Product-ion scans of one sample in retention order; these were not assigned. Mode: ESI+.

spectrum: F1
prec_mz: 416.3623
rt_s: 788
MZ	rel_int
416.3630	100
151.0755	70
191.1108	15
177.0904	10
152.0773	9
190.9034	5
165.0939	5
205.1268	5
150.0685	4
248.1603	3
131.0727	3
137.0588	3
149.9042	3
413.3868	3
122.0743	3
192.0913	3
162.0612	3
401.3476	3

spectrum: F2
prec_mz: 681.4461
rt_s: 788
MZ	rel_int
681.4468	100
679.5103	16
678.5103	14
511.2830	10
310.8517	7
101.0688	5
175.1318	5
677.4808	4
142.9405	4
527.4882	4
446.9705	4
264.8471	4
448.7837	4
485.4005	4
435.2881	4
679.1990	3
444.2917	3
411.2932	3
665.4370	3
297.1428	3
411.2453	3
268.9166	3
561.2640	3
429.5152	3
489.3213	3
661.5694	3
672.6891	3
673.1164	3
232.1643	3
204.1310	3
209.0024	3
361.2531	3
429.0950	3
436.2925	3
310.3216	2
377.2115	2

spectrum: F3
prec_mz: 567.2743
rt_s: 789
MZ	rel_int
564.4412	100
438.3481	76
565.4480	57
439.3545	46
549.4221	37
264.2740	36
567.2758	22
282.2751	20
252.2671	19
265.2740	14
550.5250	14
175.9828	14
520.5042	11
521.3849	10
184.0773	9
137.1348	9
565.5574	9
231.0309	9
216.1397	9
485.2796	8
307.2451	7
401.0034	7
423.2853	7
483.2929	7
295.2170	7
330.2108	7
349.0593	7
283.1325	7
520.4222	7
551.3829	7
215.0088	6
224.0815	6
235.0988	6
277.1400	6
293.1108	6
519.3726	6

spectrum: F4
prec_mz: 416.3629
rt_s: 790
MZ	rel_int
416.3639	100
151.0757	31
191.1055	17
150.0674	10
177.0901	5
385.3474	4
152.0817	4
225.0046	3
322.6848	3
414.2831	3
205.1200	3
137.0589	3
175.1115	3
373.3102	3
80.9459	3
414.3770	3
107.9690	3
191.0632	3
219.1441	3
83.0828	3
135.0864	3
82.9424	2
121.0673	2
192.1049	2
149.0608	2
85.1031	2
399.2849	2
257.2291	2
143.0822	2
353.1513	2
387.3416	2
196.8794	2
264.0537	1
301.0919	1
377.1339	1
193.0767	1

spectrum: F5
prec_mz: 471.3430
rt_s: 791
MZ	rel_int
471.3389	100
104.9908	20
119.0082	7
425.9867	7
193.0858	6
469.2534	5
417.3633	5
345.1528	4
411.9673	4
469.3232	4
229.1604	4
397.2980	4
187.0782	4
469.2005	4
226.8924	4
469.3931	4
218.1210	3
411.3123	3
468.9799	3
234.1528	3
452.3690	3

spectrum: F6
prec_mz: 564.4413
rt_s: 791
MZ	rel_int
564.4398	100
562.4471	38
548.4059	25
549.4088	15
520.3771	10
438.3447	9
157.9749	7
264.2737	7
469.4193	6
282.2797	6
535.4050	6
202.1190	5
561.5048	5
174.0930	5
439.3445	5
188.1032	5
561.4440	5
521.3813	4
245.1295	4
229.0400	4
253.2780	4
437.4825	4
483.3001	4
485.2902	4
256.1488	4
194.0034	3
217.1459	3
322.1455	3
510.4717	3
309.1805	3
561.2719	3
88.0760	3
221.0910	3
245.2271	3
254.2026	3
145.1086	3

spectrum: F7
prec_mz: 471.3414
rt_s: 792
MZ	rel_int
471.3384	100
104.9907	18
302.9637	4
188.0608	4
188.9680	4
337.8112	4
469.3450	3
416.2983	3
454.4196	3
452.2173	2
216.1481	2
234.1441	2

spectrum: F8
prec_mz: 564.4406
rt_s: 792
MZ	rel_int
564.4426	100
548.4099	50
562.4470	28
438.3493	22
264.2660	17
202.1214	17
203.1244	11
549.4192	11
188.1090	9
282.2792	8
310.3119	8
222.1360	7
561.4774	7
522.3925	5
550.4153	5
429.7987	5
298.0833	5
543.4000	5
280.1109	5
562.6320	5
261.1295	5
544.4936	5
562.3859	5
508.9131	5
520.3980	5
327.3245	4
492.3595	4
138.0617	4
153.0208	4
189.1714	4
216.1356	4
446.2970	4
502.5156	4
561.3878	4
184.0109	4
249.0626	4

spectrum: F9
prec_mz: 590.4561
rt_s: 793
MZ	rel_int
590.4547	100
574.4255	33
202.1263	16
575.4252	12
188.1060	7
217.1414	6
587.5497	6
569.5239	5
322.1422	4
587.4125	4
383.1874	4
546.4081	4
561.4235	4
588.9011	4
264.1018	4
587.5026	4
331.2128	3
99.0797	3
193.0184	3
574.3556	3
94.9622	3
142.9416	3
108.0818	3
201.1119	3
310.1436	3
326.1734	3
151.1522	3
195.0696	3
588.4440	3
588.4805	3
177.0504	3
385.1967	3
548.4305	3
571.6354	3
306.1503	3
365.1736	3

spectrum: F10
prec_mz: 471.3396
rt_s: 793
MZ	rel_int
471.3411	100
104.9916	15
469.3591	12
165.0926	6
409.3940	5
239.1140	5
429.3492	4
290.0522	4
411.3227	3
149.1308	3
450.0040	3
271.1737	3
468.4411	3
204.0759	2
307.1462	2

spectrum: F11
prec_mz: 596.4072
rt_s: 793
MZ	rel_int
596.4041	100
204.1033	75
593.4770	35
323.1469	23
513.3116	20
594.4384	16
348.1591	15
219.2147	15
203.1345	14
142.9410	13
159.0826	13
291.2045	13
334.1427	12
594.6660	12
186.1053	12
329.3332	12
101.9506	12
338.1739	12
512.3121	12
175.1005	11
579.4667	11
322.1332	11
260.1947	11
175.1302	10
233.1735	10
349.1562	9
203.1725	9
314.1983	9
341.3420	9
194.0875	9
324.1479	9
384.2945	9
512.2750	9
177.0518	8
317.2120	8
593.3818	8

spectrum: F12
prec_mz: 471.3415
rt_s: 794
MZ	rel_int
471.3409	100
469.3757	16
104.9906	13
469.3308	9
180.8832	9
290.7780	9
335.1434	7
412.3277	7
468.3851	6
361.1216	6
411.3163	6
149.1348	5
415.7803	5
465.2852	5
452.2643	4

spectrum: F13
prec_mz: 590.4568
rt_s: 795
MZ	rel_int
590.4560	100
574.4219	25
587.5646	18
202.1229	17
588.4701	14
587.4502	14
587.4916	13
383.1787	11
195.0572	11
286.2184	10
504.3440	9
575.4291	8
428.3133	8
188.1060	8
252.2707	8
253.8504	8
108.0918	7
588.5528	7
317.8974	6
576.4366	6
335.2277	6
174.0940	6
177.0518	6
186.1262	5
193.1977	5
135.0763	5
241.1523	5
307.1554	5
307.1867	5
390.2598	5
212.1114	5
389.2558	5
405.3755	5
560.8875	5
575.3825	5
172.1142	4

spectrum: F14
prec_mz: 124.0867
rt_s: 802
MZ	rel_int
124.0858	100
107.0594	2

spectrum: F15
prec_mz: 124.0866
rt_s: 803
MZ	rel_int
124.0865	100
97.0734	5

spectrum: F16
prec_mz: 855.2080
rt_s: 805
MZ	rel_int
855.2066	100
372.0974	8
359.0287	8
851.5646	7
611.9605	7
374.0933	7
130.9341	6
403.3369	6
223.0678	6
398.2524	6
811.3716	6
191.1029	6
202.1336	6
225.0389	5
268.9974	5
298.0333	5
852.8077	5
373.0974	5
163.1494	5
371.1116	5
726.8372	5
851.6487	5
716.3759	4
327.0245	4
415.0247	4
355.0519	4
355.0760	4
184.0042	4
328.2279	4
360.0268	4
697.2002	4
800.2554	4
808.9932	4

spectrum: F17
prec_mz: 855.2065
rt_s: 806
MZ	rel_int
855.2088	100
355.0707	10
851.5746	7
851.6385	5
505.1077	5
852.8363	5
852.0677	4
487.2565	4
520.1277	4
805.5462	4
852.5343	4
177.1012	4
771.4769	4
852.3271	4
418.9980	4
786.0458	4
803.5424	3
815.9163	3
853.6883	3
273.1780	3
356.0627	3
504.1172	3
659.4564	3
766.1139	3
852.5916	3
537.0508	3
599.4565	3
826.6145	3
358.9990	3
372.0904	3
652.5148	3
371.0954	3
539.9647	3
641.3547	3
793.5858	3

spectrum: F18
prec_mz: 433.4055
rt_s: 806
MZ	rel_int
433.4030	100
226.9490	12
431.3753	11
178.0974	9
149.0925	7
230.9773	6
278.1070	6
329.1605	6
431.2909	6
179.0663	5
295.2412	5
221.0509	5
417.0595	5
164.1043	4
376.4045	4
111.0343	4

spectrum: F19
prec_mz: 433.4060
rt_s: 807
MZ	rel_int
433.4066	100
111.0438	11
431.3826	8
413.3775	6
85.1046	6
166.0929	6
403.1630	6
431.3006	6
155.1776	5
431.3372	5
165.0900	4
430.0002	4
393.1366	4
340.7492	3
342.8567	3
431.2484	3
347.2992	3
164.0748	2
243.1044	2
320.8281	2

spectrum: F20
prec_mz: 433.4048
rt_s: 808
MZ	rel_int
433.4054	100
431.3857	18
430.3817	11
165.0955	8
226.9493	8
111.0426	8
166.0961	7
235.1636	7
232.9783	7
164.0774	6
431.2895	5
333.1523	5
403.3832	5
430.2995	5
214.1223	5
430.1866	4

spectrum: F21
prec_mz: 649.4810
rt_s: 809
MZ	rel_int
649.4784	100
647.4268	9
628.7618	6
468.3629	5
646.4317	4
584.5026	4
646.4929	4
647.5172	4
646.9424	4
232.9075	4
204.1137	4
294.1208	4
647.8837	3
271.1353	3
282.2887	3
629.4416	3
210.0716	3
239.1213	3
646.5413	3
455.7596	3
230.8041	2
646.7655	2
647.6290	2
647.9431	2
394.1873	2
609.0184	2
119.0101	2
611.5426	2
226.9463	2
353.1918	2
392.2101	2
200.9137	2
352.7964	2
381.2017	2
246.1913	2
505.3211	2

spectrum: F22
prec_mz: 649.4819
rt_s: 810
MZ	rel_int
649.4800	100
647.5021	10
646.4786	10
629.4321	10
647.5652	9
647.4667	9
633.4990	8
468.3511	7
647.4208	6
646.9525	6
450.3441	5
631.4516	5
646.5220	5
469.3578	5
584.4950	4
632.5071	4
101.0738	4
232.9047	4
189.1691	4
210.0730	4
342.9970	4
401.3360	4
485.3554	4
140.0664	4
313.1622	3
647.1597	3
271.2166	3
252.1199	3
337.2372	3
234.1425	3
249.1069	3
575.3783	3
232.8888	3
279.2337	3
375.3587	3
469.2688	3

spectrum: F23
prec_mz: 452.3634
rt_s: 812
MZ	rel_int
452.3651	100
187.0386	9
414.2662	6
413.2125	5
216.9221	5
341.0650	4
450.1186	4
419.3242	4
433.3770	4
434.3837	3
431.3674	3
450.2544	3
315.1927	2

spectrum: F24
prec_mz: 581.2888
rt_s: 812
MZ	rel_int
452.3637	100
581.2922	34
453.3641	22
562.5114	15
301.2159	14
164.9205	6
579.4830	6
578.3889	5
120.0944	5
454.3705	5
578.5663	5
155.0732	4
262.2577	4
264.2672	4
220.2180	4
313.3249	4
579.3982	4
171.1176	4
452.2889	4
490.3115	4
494.1941	4

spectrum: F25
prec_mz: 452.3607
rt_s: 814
MZ	rel_int
452.3633	100
127.0157	14
219.2293	9
450.3186	9
432.4297	8
183.0396	7
438.3145	7
411.3642	6
338.0672	6
450.2176	6
172.9928	5
178.9969	4
450.3694	4
421.1193	3

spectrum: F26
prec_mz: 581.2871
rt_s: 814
MZ	rel_int
452.3595	100
581.2894	42
453.3684	25
164.9228	20
452.3125	18
263.2670	14
210.9252	13
563.5881	12
142.9395	11
410.4393	11
565.5546	11
97.0890	10
282.2753	10
240.2384	9
579.3608	9
255.2053	8
166.9182	8
319.2201	8
444.1602	8
546.5087	8
563.3553	8
579.2887	7
302.2024	7
303.2163	7
491.4487	7
578.3684	7
325.3260	7
511.2907	6
513.3408	6
579.1631	6
450.3562	6
222.0337	5
305.1825	5
563.5042	5
578.4581	5
338.4203	5

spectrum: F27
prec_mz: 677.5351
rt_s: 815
MZ	rel_int
677.5308	100
675.4442	7
675.5855	7
339.2535	5
675.5509	5
142.9415	5
210.1209	5
631.6087	5
267.9490	4
673.5043	4
301.0630	4
284.0361	4
313.2632	4
648.0778	4
671.0900	4
675.2186	4
184.9800	3
339.2242	3
588.5096	3
333.2431	3
174.1473	3
146.9078	3
207.1009	3
228.1826	3
512.2798	3
635.2144	3
146.0560	3
641.4688	2
247.8320	2
171.1176	2
671.5550	2
209.0093	2
264.8432	2
410.3446	2
425.3419	2
348.2555	2

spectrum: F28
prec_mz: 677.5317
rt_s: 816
MZ	rel_int
677.5297	100
675.5288	14
675.4755	8
674.5605	7
675.5770	6
505.6120	6
159.0740	5
401.2694	5
233.1485	5
558.4951	5
164.1127	5
175.1165	5
675.3920	4
203.1281	4
299.2614	4
163.1472	4
227.1714	4
499.4185	4
511.2980	3
142.9370	3
573.5290	3
610.5101	3
631.4131	3
252.2639	3
477.3303	3
526.3835	3
343.2762	3
412.7935	3
339.2484	3
500.2201	3
657.5021	3
675.0266	3
585.4899	2
424.2867	2
264.8525	2
674.1285	2

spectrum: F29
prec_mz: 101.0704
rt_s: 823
MZ	rel_int
101.0718	100
98.0105	15

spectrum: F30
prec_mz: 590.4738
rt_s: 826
MZ	rel_int
587.5509	100
590.4699	72
588.5502	52
576.4356	32
577.4492	13
264.2713	9
202.1297	8
413.2083	7
588.4348	7
402.7604	6
521.5187	6
530.1427	6
175.0846	6
244.9812	6
587.8550	6
161.9803	5
266.1112	5
253.2762	5
554.3712	5
380.2430	5
255.1991	5
352.1946	5
403.3658	5
267.1219	5
303.8081	5
476.3344	5
487.8944	5
475.3382	4
587.4160	4
284.2935	4
531.4831	4
548.3987	4
551.3572	4
563.4335	4
571.5194	4

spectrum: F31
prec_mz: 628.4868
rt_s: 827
MZ	rel_int
560.5045	100
561.5059	20
201.1131	14
216.1384	11
625.5396	10
217.1468	9
626.4605	8
347.2541	7
202.1334	7
625.4976	6
562.5236	6
103.1265	6
449.2293	6
319.2243	5
322.1423	5
189.1655	5
215.1593	5
346.1006	5
497.6977	5
350.2010	4
131.0492	4
612.7395	4

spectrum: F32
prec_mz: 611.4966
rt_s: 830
MZ	rel_int
611.4995	100
282.3164	26
608.6740	26
609.4794	19
263.1638	18
609.6652	15
609.5343	12
502.5024	11
609.7654	10
608.4654	9
313.2550	9
314.2735	9
243.0188	9
331.2589	9
336.1681	9
608.7651	9
111.1210	8
214.9078	8
287.1659	7
545.0225	7
608.4136	7
203.1112	7
214.0562	7
593.4202	7
261.2553	6
347.1935	6
353.3987	6
389.2594	6
609.3339	6
135.1133	6
193.1079	6
272.2039	6
280.8918	6
492.5557	6
511.4145	6
530.3347	6

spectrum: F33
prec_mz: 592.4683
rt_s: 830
MZ	rel_int
592.4713	100
576.4415	46
590.4743	19
577.4516	18
202.1246	12
578.4642	6
589.4530	6
589.3809	6
188.1115	5
590.3763	5
548.4165	5
203.1286	4
216.1452	4
294.1804	4
549.4031	4
590.5952	4
589.5590	4
161.8462	4
337.2222	4
476.0334	4
576.6397	4
590.2949	4
564.5116	3
553.3856	3
578.4249	3
278.1198	3
385.1931	3
95.0849	3
555.3414	3
90.9791	3
218.0770	3
211.0990	3
218.1517	3
530.4435	3
138.0490	3
170.0999	3

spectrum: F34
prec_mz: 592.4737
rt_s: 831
MZ	rel_int
592.4719	100
576.4399	28
590.4731	17
577.4413	10
202.1232	7
188.1082	5
217.1465	2
578.4496	2
589.5450	2
270.1180	2
548.4091	2
556.1206	2
590.3936	2
589.3768	2
526.4802	2
563.4084	2
589.7195	2
507.3431	2
253.1466	2
549.3994	2
142.9418	2
264.1095	2
264.2756	2
589.4321	2
322.1338	2
590.2447	2
191.1148	2
215.0663	2
280.8838	2
381.2386	2
231.1594	2
258.8743	2
409.2461	2
436.2778	2
123.0504	1
189.0509	1

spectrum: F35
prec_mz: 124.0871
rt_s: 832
MZ	rel_int
124.0868	100
107.0561	2

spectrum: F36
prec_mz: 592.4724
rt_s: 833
MZ	rel_int
592.4728	100
576.4412	35
202.1242	16
590.4774	14
577.4461	13
549.4083	5
142.9393	4
589.5452	4
188.1054	4
548.4078	3
578.4659	3
532.4021	2
559.0388	2
328.1737	2
562.4181	2
589.3830	2
252.9544	2
273.1879	2
590.3948	2
536.4094	2
554.4310	2
174.0582	2
217.1409	2
216.1098	2
252.0843	2
572.9904	2
288.0774	1
576.1947	1

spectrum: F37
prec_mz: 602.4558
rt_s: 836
MZ	rel_int
602.4542	100
348.1599	13
322.1457	12
293.1409	11
599.5378	10
599.4579	9
572.4210	8
517.3494	8
321.1357	7
406.2187	7
231.0227	7
174.0917	6
409.2683	6
569.4524	6
475.3067	6
265.1423	6
274.2003	6
392.0779	5
516.3502	5
205.9413	5
110.0667	5
243.1072	5
226.9453	5
485.3626	5
545.4018	5
201.9827	5
265.9681	5
325.2018	5
294.1300	4
322.0779	4
327.2318	4
334.1393	4
582.4844	4
323.1425	4
325.1514	4
446.2484	4

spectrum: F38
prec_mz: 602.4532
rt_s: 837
MZ	rel_int
602.4591	100
599.5237	25
323.1527	25
600.4783	17
322.1443	16
600.0606	12
321.1315	11
334.1799	11
293.1371	10
308.1281	9
437.7854	8
75.9496	8
406.2332	8
306.3138	7
369.2125	7
468.3145	7
226.9540	7
390.1833	7
447.2692	7
516.3293	7
517.3969	7
599.0773	7
329.2418	6
599.4512	6
372.1958	6
292.1282	6
334.1488	6
308.9014	6
310.1432	6
503.3392	6
474.3013	5
172.0133	5
346.2437	5
435.1512	5
544.3969	5
90.9780	5

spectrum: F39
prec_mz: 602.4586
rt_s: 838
MZ	rel_int
391.2175	100
599.4872	76
306.9341	69
600.4830	69
404.2256	67
458.3087	67
322.1473	62
599.5198	62
349.1675	60
456.2902	55
317.2160	53
598.9102	53
325.3329	51
599.3014	47
309.1260	45
563.0416	45
433.2638	44
445.0113	44
600.6191	44
450.2618	42
158.9577	40
337.1129	40
463.1979	40
474.3094	40
513.3678	40
587.4381	40
117.9608	38
261.2290	38
334.1572	38
366.9790	38
285.8161	36
322.3238	36
376.2347	36
437.7023	36
475.2878	36
514.4189	36

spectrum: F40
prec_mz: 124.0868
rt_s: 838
MZ	rel_int
124.0866	100
123.0917	26
124.1161	4

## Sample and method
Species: Mus musculus
Acquired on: maXis
Time: 2-3 months
Method: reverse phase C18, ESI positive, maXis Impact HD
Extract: ethanol-water (9:1)
Treatment: normal chow diet
Antibiotics: none
Material: feces
Strain: FVB
Data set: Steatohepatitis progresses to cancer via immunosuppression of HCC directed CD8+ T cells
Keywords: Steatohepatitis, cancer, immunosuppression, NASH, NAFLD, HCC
